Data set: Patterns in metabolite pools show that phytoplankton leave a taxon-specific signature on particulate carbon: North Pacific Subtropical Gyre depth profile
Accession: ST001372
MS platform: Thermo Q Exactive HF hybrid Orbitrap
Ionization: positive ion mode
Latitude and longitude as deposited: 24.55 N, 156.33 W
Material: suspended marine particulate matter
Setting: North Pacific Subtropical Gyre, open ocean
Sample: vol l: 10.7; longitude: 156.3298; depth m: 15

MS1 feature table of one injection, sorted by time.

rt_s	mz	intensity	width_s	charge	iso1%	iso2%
181	208.191	2.7e5	6	-	-	-
181	216.096	2.4e5	12	-	-	-
181	102.075	1.5e5	171	-	-	-
181	189.135	6.7e4	83	-	-	-
181	289.128	6.5e4	6	-	-	-
181	142.052	5.8e4	3	-	-	-
181	373.245	5.4e4	9	-	-	-
181	306.145	5.2e4	3	-	-	-
181	118.050	2.3e5	146	-	-	-
181	243.183	2.2e5	5	2	25	-
181	283.263	5.7e4	115	-	-	-
182	196.091	2.2e5	6	1	22	-
182	186.118	6.8e4	7	-	-	-
182	151.091	5.3e4	11	-	-	-
182	180.096	5.2e4	123	-	-	-
182	150.085	1.3e5	5	-	-	-
182	218.073	5.7e4	5	-	-	-
182	214.115	8.3e4	13	-	-	-
183	168.113	1.2e5	147	-	-	-
183	148.080	5.3e4	52	-	-	-
183	113.071	7.8e5	167	-	-	-
183	113.024	4.4e5	1	-	-	-
183	159.969	2.3e5	139	-	-	-
183	159.011	2.3e5	2	-	-	-
183	200.038	2.0e5	1	-	-	-
183	100.064	8.7e4	82	-	-	-
183	146.129	7.6e4	140	-	-	-
183	115.123	6.2e4	138	-	-	-
183	149.060	6.1e4	150	-	-	-
183	102.971	5.9e4	16	-	-	-
183	217.105	5.3e4	44	-	-	-
183	171.076	5.3e4	114	-	-	-
184	116.082	3.3e5	155	-	-	-
184	91.051	1.8e5	132	-	-	-
184	130.061	1.6e5	154	-	-	-
184	132.077	1.0e5	145	-	-	-
184	184.108	7.9e4	134	-	-	-
184	92.071	6.5e4	131	-	-	-
184	142.098	8.1e5	163	-	-	-
184	180.575	5.7e4	4	-	-	-
184	179.093	6.3e5	150	-	-	-
184	98.513	5.6e5	153	-	-	-
184	144.113	4.2e5	153	-	-	-
184	158.093	2.9e5	161	-	-	-
184	145.097	2.1e5	138	-	-	-
184	186.087	1.4e5	132	-	-	-
184	95.061	1.3e5	170	-	-	-
184	176.103	7.9e4	141	-	-	-
185	197.103	2.9e5	145	-	-	-
185	177.087	6.9e4	83	-	-	-
185	133.097	4.1e5	137	-	-	-
185	174.087	1.1e5	138	-	-	-
186	132.085	1.9e5	131	-	-	-
186	146.092	1.2e5	122	-	-	-
186	170.129	6.7e4	144	-	-	-
186	157.109	6.4e4	126	-	-	-
186	186.124	6.2e4	122	-	-	-
186	216.096	1.9e5	11	-	-	-
187	222.099	2.0e5	4	-	-	-
187	457.112	1.1e5	4	-	-	-
188	113.024	7.4e5	1	-	-	-
188	115.039	7.4e5	1	-	-	-
188	99.045	7.1e5	1	-	-	-
188	195.088	3.0e5	241	-	-	-
188	447.347	2.9e5	129	1	28	-
188	249.133	2.5e5	1	-	-	-
188	126.055	1.7e5	2	-	-	-
188	141.055	1.5e5	1	-	-	-
188	97.029	1.4e5	1	-	-	-
188	159.102	7.6e4	2	-	-	-
188	142.051	7.2e4	4	-	-	-
188	185.117	6.4e4	18	-	-	-
188	138.055	6.1e4	13	-	-	-
188	136.076	6.0e4	32	-	-	-
188	140.071	5.6e4	4	-	-	-
188	154.086	5.4e4	2	-	-	-
188	181.086	5.2e4	11	-	-	-
188	223.118	5.2e4	8	-	-	-
188	332.218	9.6e4	5	-	-	-
188	181.122	6.2e4	97	-	-	-
188	141.047	4.2e5	2	1	12	-
188	125.071	2.8e5	161	-	-	-
188	106.050	2.8e5	146	-	-	-
188	143.082	2.4e5	152	-	-	-
188	174.124	1.1e5	118	-	-	-
188	161.092	8.1e4	129	-	-	-
188	137.065	7.7e4	2	-	-	-
188	104.090	5.5e4	117	-	-	-
188	153.055	5.4e4	6	-	-	-
188	120.085	5.2e4	123	-	-	-
189	146.961	5.2e4	109	-	-	-
190	439.102	1.6e5	4	-	-	-
190	149.092	1.2e5	125	-	-	-
190	141.066	1.1e5	144	-	-	-
190	143.045	6.6e4	148	-	-	-
191	163.071	1.7e5	120	-	-	-
191	221.170	1.7e5	5	2	28	-
191	175.071	7.7e4	92	-	-	-
192	214.064	6.0e4	4	-	-	-
192	182.093	5.8e4	128	-	-	-
192	141.047	2.8e5	2	-	-	-
192	102.067	1.3e5	140	-	-	-
193	334.140	9.4e4	6	-	-	-
193	433.531	7.5e4	48	-	-	-
193	114.067	7.1e5	156	-	-	-
193	100.087	6.1e5	163	-	-	-
193	129.102	2.8e5	152	-	-	-
193	109.029	2.7e5	1	-	-	-
193	183.124	1.6e5	158	-	-	-
193	117.103	1.2e5	183	-	-	-
193	199.119	7.3e4	111	-	-	-
193	171.124	6.0e4	131	-	-	-
193	185.103	6.0e4	127	-	-	-
194	152.118	1.8e5	159	-	-	-
195	94.546	2.4e5	13	-	-	-
195	166.098	9.7e4	153	-	-	-
195	146.030	6.9e4	2	-	-	-
195	346.234	6.5e4	6	-	-	-
196	302.208	1.8e5	5	-	-	-
196	316.223	8.2e4	5	-	-	-
196	129.055	7.1e5	1	-	-	-
196	123.056	7.1e5	2	-	-	-
196	115.039	5.7e5	1	-	-	-
196	99.045	3.7e5	1	-	-	-
196	113.024	3.4e5	2	-	-	-
196	141.055	1.6e5	2	-	-	-
196	126.055	1.6e5	2	-	-	-
196	249.133	9.4e4	3	-	-	-
196	97.029	8.5e4	3	-	-	-
196	137.065	6.8e4	4	-	-	-
196	214.116	5.2e4	6	-	-	-
197	155.093	1.5e5	157	-	-	-
197	112.967	5.9e4	156	-	-	-
198	141.047	3.4e5	1	1	18	-
198	145.050	3.0e5	1	-	-	-
198	109.029	2.5e5	1	-	-	-
198	123.044	1.2e5	7	-	-	-
199	129.128	6.3e4	7	-	-	-
199	142.052	5.7e4	3	-	-	-
200	111.044	7.7e5	1	-	-	-
200	141.055	8.4e4	2	-	-	-
201	433.030	2.3e5	50	-	-	-
201	313.128	5.3e4	5	-	-	-
202	185.140	8.8e4	138	-	-	-
203	111.044	3.1e5	1	-	-	-
203	352.187	8.1e4	5	-	-	-
203	322.176	8.0e4	4	-	-	-
203	180.575	5.8e4	9	-	-	-
204	180.990	1.2e5	156	-	-	-
204	129.122	7.0e4	106	-	-	-
204	142.052	6.3e4	8	-	-	-
204	109.076	4.9e5	158	1	7	-
204	139.098	3.7e5	168	-	-	-
204	163.039	3.6e5	7	1	9	-
204	137.082	2.6e5	169	-	-	-
204	211.119	7.6e4	135	-	-	-
204	358.209	6.6e4	5	-	-	-
204	181.050	6.5e4	6	-	-	-
205	169.145	1.9e5	152	-	-	-
205	144.077	1.7e5	169	-	-	-
205	138.066	2.3e5	181	-	-	-
205	107.061	8.7e4	138	-	-	-
206	123.056	6.8e5	1	-	-	-
206	141.047	6.4e5	1	-	-	-
206	111.044	5.8e5	1	-	-	-
206	113.108	5.4e5	160	-	-	-
206	109.029	4.2e5	1	-	-	-
206	129.055	2.9e5	2	-	-	-
206	115.039	2.6e5	1	-	-	-
206	216.096	1.6e5	13	-	-	-
206	126.055	1.5e5	1	-	-	-
206	156.113	1.1e5	142	-	-	-
206	206.140	6.4e4	103	-	-	-
206	138.055	6.1e4	26	-	-	-
206	240.181	6.0e4	15	-	-	-
206	196.126	5.9e4	10	-	-	-
206	171.102	5.7e4	5	-	-	-
206	180.575	5.7e4	3	-	-	-
206	214.064	5.3e4	3	-	-	-
207	260.001	3.0e5	1	-	-	-
207	123.049	2.9e5	24	-	-	-
207	218.975	2.9e5	1	-	-	-
207	168.016	2.6e5	4	-	-	-
207	278.027	2.3e5	4	-	-	-
207	188.564	2.2e5	4	-	-	-
207	126.006	2.0e5	2	-	-	-
207	167.549	1.3e5	4	-	-	-
207	171.006	1.1e5	3	-	-	-
207	210.019	9.2e4	3	-	-	-
207	156.984	7.0e4	90	-	-	-
207	160.031	6.7e4	3	-	-	-
207	101.985	6.6e4	3	-	-	-
207	274.090	6.0e4	3	-	-	-
207	252.029	5.6e4	6	-	-	-
207	153.114	8.8e4	75	-	-	-
207	189.060	6.3e4	7	-	-	-
207	99.092	4.4e5	169	-	-	-
207	112.087	2.9e5	175	-	-	-
207	165.114	2.6e5	152	-	-	-
207	125.091	1.0e5	169	-	-	-
